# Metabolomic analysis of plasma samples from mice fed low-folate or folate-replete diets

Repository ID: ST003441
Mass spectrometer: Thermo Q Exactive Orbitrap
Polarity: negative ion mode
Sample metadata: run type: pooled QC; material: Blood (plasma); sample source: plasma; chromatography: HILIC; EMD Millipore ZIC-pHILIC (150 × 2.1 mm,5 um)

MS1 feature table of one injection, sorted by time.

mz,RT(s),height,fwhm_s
120.057,178,1.6e4,12
125.036,179,8.6e4,19
122.033,179,3.7e4,27
121.041,179,3.0e4,17
398.102,179,2.1e4,35
98.949,179,1.8e4,8
190.055,180,9.1e4,23
188.093,180,2.5e4,36
311.114,180,1.9e4,47
241.083,180,1.7e4,8
417.120,182,5.1e4,27
337.040,182,4.8e4,18
188.036,182,4.2e4,16
244.029,182,2.5e4,11
217.018,183,1.3e5,12
214.109,183,2.8e4,24
225.077,183,2.0e4,42
137.987,183,1.9e4,28
123.045,183,1.6e4,21
246.135,183,1.5e4,8
192.912,184,1.7e4,35
180.034,184,1.7e4,27
137.061,184,1.6e4,27
144.046,185,4.7e4,23
428.113,185,4.0e4,30
125.097,185,3.0e4,51
201.114,185,2.7e4,42
327.986,185,2.2e4,117
296.115,185,1.9e4,48
266.152,185,1.6e4,24
245.094,186,9.4e4,19
166.062,186,2.7e4,18
234.933,186,2.0e4,92
419.059,188,2.7e4,16
412.075,188,2.2e4,85
241.966,188,1.9e4,71
360.080,189,4.8e4,24
94.984,189,2.6e4,14
436.829,189,1.6e4,18
184.968,189,1.6e4,16
